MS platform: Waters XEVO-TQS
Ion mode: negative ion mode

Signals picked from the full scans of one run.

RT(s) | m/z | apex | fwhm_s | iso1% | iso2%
12 | 325.271 | 3.0e6 | 8 | - | -
12 | 255.285 | 1.1e6 | 22 | - | -
16 | 310.992 | 2.3e6 | 10 | - | -
16 | 97.242 | 9.9e5 | 22 | - | -
16 | 96.666 | 7.2e5 | 14 | - | -
18 | 190.931 | 3.9e6 | 14 | - | -
18 | 191.123 | 3.7e6 | 12 | - | -
18 | 191.059 | 3.1e6 | 18 | - | -
18 | 190.995 | 2.7e6 | 16 | - | -
18 | 190.739 | 2.7e6 | 10 | - | -
18 | 310.800 | 2.5e6 | 16 | - | -
18 | 191.187 | 2.1e6 | 16 | - | -
18 | 190.547 | 2.1e6 | 12 | - | -
18 | 191.251 | 2.1e6 | 12 | - | -
18 | 296.906 | 2.0e6 | 10 | - | -
18 | 297.034 | 1.9e6 | 8 | - | -
18 | 191.315 | 1.8e6 | 14 | - | -
18 | 190.611 | 1.7e6 | 12 | - | -
18 | 219.106 | 1.6e6 | 8 | - | -
18 | 310.608 | 1.6e6 | 14 | - | -
18 | 296.841 | 1.5e6 | 29 | - | -
18 | 61.315 | 9.6e5 | 20 | - | -
18 | 61.122 | 7.8e5 | 20 | - | -
20 | 338.909 | 1.0e6 | 24 | - | -
20 | 255.477 | 8.7e5 | 61 | - | -
22 | 310.736 | 1.1e6 | 16 | - | -
22 | 78.606 | 8.0e5 | 35 | - | -
27 | 283.459 | 1.1e6 | 20 | - | -
27 | 549.039 | 8.2e5 | 14 | - | -
29 | 116.519 | 1.6e6 | 12 | - | -
29 | 325.783 | 1.2e6 | 24 | - | -
29 | 60.738 | 9.3e5 | 22 | - | -
31 | 339.357 | 1.6e6 | 16 | - | -
31 | 339.101 | 1.2e6 | 27 | - | -
33 | 146.489 | 8.6e5 | 35 | - | -
33 | 117.351 | 7.0e5 | 14 | - | -
35 | 60.930 | 1.3e6 | 29 | - | -
35 | 61.186 | 8.8e5 | 29 | - | -
35 | 173.193 | 8.2e5 | 14 | - | -
35 | 117.287 | 6.6e5 | 12 | - | -
37 | 147.322 | 2.1e6 | 22 | - | -
37 | 147.258 | 1.6e6 | 24 | - | -
37 | 297.290 | 1.2e6 | 24 | - | -
37 | 96.858 | 1.1e6 | 37 | - | -
37 | 61.251 | 7.4e5 | 12 | - | -
39 | 147.130 | 1.5e6 | 53 | - | -
39 | 272.958 | 1.2e6 | 14 | - | -
39 | 339.037 | 1.1e6 | 37 | - | -
39 | 283.523 | 7.3e5 | 18 | - | -
39 | 196.950 | 6.5e5 | 16 | - | -
39 | 296.713 | 6.3e5 | 10 | - | -
41 | 325.463 | 2.2e6 | 16 | - | -
41 | 255.029 | 1.4e6 | 14 | - | -
43 | 325.015 | 2.4e6 | 18 | - | -
43 | 116.583 | 1.8e6 | 22 | - | -
43 | 272.638 | 1.2e6 | 10 | - | -
43 | 61.058 | 1.1e6 | 14 | - | -
43 | 338.973 | 7.8e5 | 16 | - | -
43 | 168.582 | 7.8e5 | 14 | - | -
43 | 192.852 | 6.4e5 | 14 | - | -
45 | 194.837 | 2.9e6 | 67 | - | -
45 | 195.669 | 1.3e6 | 16 | - | -
45 | 95.321 | 7.5e5 | 22 | - | -
45 | 60.674 | 6.9e5 | 20 | - | -
47 | 117.159 | 2.0e6 | 12 | - | -
47 | 194.389 | 1.9e6 | 27 | - | -
47 | 116.391 | 9.5e5 | 12 | - | -
49 | 273.342 | 1.3e6 | 14 | - | -
49 | 297.034 | 8.9e5 | 20 | - | -
51 | 255.413 | 1.3e6 | 12 | - | -
51 | 310.928 | 1.3e6 | 124 | - | -
51 | 60.610 | 1.2e6 | 43 | - | -
51 | 806.142 | 7.2e5 | 18 | - | -
53 | 325.143 | 1.8e6 | 16 | - | -
55 | 172.937 | 1.4e6 | 29 | - | -
59 | 195.285 | 2.3e6 | 12 | - | -
59 | 116.455 | 1.4e6 | 63 | - | -
59 | 272.894 | 1.1e6 | 43 | - | -
59 | 190.867 | 1.0e6 | 33 | - | -
59 | 60.546 | 8.6e5 | 22 | - | -
59 | 172.616 | 7.4e5 | 29 | - | -
59 | 273.278 | 6.8e5 | 12 | - | -
61 | 255.093 | 1.2e6 | 14 | - | -
61 | 272.638 | 7.5e5 | 12 | - | -
61 | 168.966 | 7.3e5 | 14 | - | -
61 | 325.655 | 6.8e5 | 27 | - | -
63 | 146.553 | 1.7e6 | 14 | - | -
63 | 195.734 | 1.1e6 | 39 | - | -
63 | 218.850 | 8.4e5 | 29 | - | -
63 | 240.814 | 7.0e5 | 18 | - | -
65 | 173.065 | 1.5e6 | 16 | - | -
65 | 61.186 | 1.4e6 | 31 | - | -
65 | 196.694 | 1.0e6 | 18 | - | -
65 | 232.809 | 8.2e5 | 29 | - | -
65 | 195.605 | 7.4e5 | 29 | - | -
67 | 116.839 | 1.7e6 | 20 | - | -
67 | 311.504 | 1.5e6 | 24 | - | -
67 | 195.477 | 1.3e6 | 41 | - | -
69 | 338.973 | 1.0e6 | 31 | - | -
69 | 117.287 | 1.0e6 | 33 | - | -
69 | 60.674 | 9.7e5 | 10 | - | -
69 | 259.255 | 7.3e5 | 12 | - | -
71 | 194.965 | 3.4e6 | 24 | - | -
71 | 116.647 | 2.0e6 | 10 | - | -
71 | 255.157 | 1.0e6 | 53 | - | -
71 | 254.965 | 1.0e6 | 57 | - | -
73 | 195.221 | 2.6e6 | 45 | - | -
73 | 172.873 | 1.2e6 | 14 | - | -
73 | 297.290 | 9.5e5 | 18 | - | -
73 | 338.845 | 8.8e5 | 24 | - | -
73 | 169.287 | 8.4e5 | 10 | - | -
75 | 218.786 | 1.3e6 | 16 | - | -
75 | 191.123 | 1.3e6 | 14 | - | -
75 | 297.162 | 1.2e6 | 18 | - | -
75 | 282.947 | 1.2e6 | 10 | - | -
75 | 61.122 | 1.2e6 | 55 | - | -
77 | 194.517 | 2.9e6 | 22 | - | -
77 | 190.675 | 1.4e6 | 12 | - | -
80 | 94.681 | 2.1e6 | 8 | - | -
80 | 272.830 | 1.5e6 | 39 | - | -
80 | 310.672 | 1.1e6 | 53 | - | -
80 | 173.129 | 9.7e5 | 16 | - | -
82 | 338.909 | 1.3e6 | 12 | - | -
82 | 311.248 | 1.2e6 | 59 | - | -
84 | 325.399 | 2.1e6 | 55 | - | -
84 | 195.349 | 1.4e6 | 35 | - | -
84 | 254.965 | 1.4e6 | 16 | - | -
84 | 255.349 | 1.2e6 | 37 | - | -
84 | 195.413 | 1.1e6 | 10 | - | -
84 | 116.583 | 9.6e5 | 35 | - | -
84 | 240.750 | 7.1e5 | 12 | - | -
84 | 254.837 | 6.8e5 | 14 | - | -
86 | 172.809 | 1.9e6 | 12 | - | -
86 | 340.382 | 1.0e6 | 16 | - | -
88 | 229.864 | 1.5e6 | 41 | - | -
90 | 194.645 | 3.0e6 | 94 | - | -
90 | 117.031 | 1.3e6 | 61 | - | -
90 | 255.285 | 1.1e6 | 41 | - | -
90 | 173.193 | 1.0e6 | 27 | - | -
92 | 191.059 | 1.1e6 | 24 | - | -
92 | 219.362 | 8.0e5 | 14 | - | -
94 | 116.903 | 2.1e6 | 16 | - | -
94 | 147.578 | 1.2e6 | 31 | - | -
94 | 229.032 | 1.1e6 | 20 | - | -
94 | 327.128 | 7.5e5 | 18 | - | -
96 | 147.642 | 1.7e6 | 39 | - | -
96 | 148.090 | 1.7e6 | 31 | - | -
96 | 229.672 | 1.3e6 | 20 | - | -
98 | 147.898 | 2.6e6 | 16 | - | -
98 | 283.203 | 1.4e6 | 16 | - | -
98 | 283.395 | 1.3e6 | 16 | - | -
98 | 228.711 | 1.2e6 | 12 | - | -
100 | 194.453 | 2.7e6 | 8 | - | -
100 | 147.770 | 1.8e6 | 31 | - | -
100 | 293.064 | 7.0e5 | 10 | - | -
102 | 228.263 | 6.2e6 | 31 | - | -
102 | 228.839 | 1.6e6 | 16 | - | -
102 | 230.056 | 1.5e6 | 27 | - | -
102 | 311.440 | 1.5e6 | 69 | - | -
102 | 310.800 | 1.3e6 | 67 | - | -
104 | 227.751 | 8.7e6 | 10 | - | -
104 | 228.071 | 8.6e6 | 18 | - | -
104 | 228.007 | 8.3e6 | 20 | - | -
104 | 227.943 | 8.3e6 | 18 | - | -
104 | 227.815 | 8.1e6 | 20 | - | -
104 | 227.687 | 7.9e6 | 10 | - | -
104 | 228.135 | 7.0e6 | 27 | - | -
104 | 228.327 | 6.4e6 | 12 | - | -
104 | 227.559 | 6.3e6 | 18 | - | -
104 | 227.623 | 6.0e6 | 20 | - | -
104 | 227.495 | 5.6e6 | 16 | - | -
104 | 148.026 | 2.6e6 | 47 | - | -
104 | 227.431 | 2.0e6 | 33 | - | -
104 | 147.962 | 1.9e6 | 41 | - | -
104 | 230.120 | 1.8e6 | 14 | - | -
104 | 147.834 | 1.7e6 | 37 | - | -
104 | 95.193 | 1.7e6 | 35 | - | -
104 | 230.184 | 1.6e6 | 12 | - | -
104 | 148.218 | 1.3e6 | 43 | - | -
104 | 339.101 | 9.1e5 | 24 | - | -
106 | 227.879 | 1.0e7 | 12 | - | -
106 | 228.199 | 7.0e6 | 18 | - | -
106 | 228.391 | 2.9e6 | 22 | - | -
106 | 228.455 | 2.9e6 | 20 | - | -
106 | 228.519 | 1.7e6 | 22 | - | -
106 | 229.800 | 1.7e6 | 31 | - | -
106 | 148.154 | 1.5e6 | 33 | - | -
106 | 190.675 | 9.7e5 | 16 | - | -
108 | 229.992 | 2.3e6 | 14 | - | -
108 | 147.706 | 2.0e6 | 10 | - | -
108 | 229.928 | 1.7e6 | 31 | - | -
108 | 339.165 | 1.5e6 | 20 | - | -
108 | 229.736 | 1.5e6 | 18 | - | -
108 | 311.376 | 1.2e6 | 84 | - | -
108 | 228.903 | 1.1e6 | 29 | - | -
108 | 255.221 | 1.1e6 | 24 | - | -
108 | 338.909 | 1.1e6 | 14 | - | -
108 | 136.179 | 9.3e5 | 35 | - | -
108 | 282.819 | 6.8e5 | 18 | - | -
110 | 213.087 | 1.7e6 | 8 | - | -
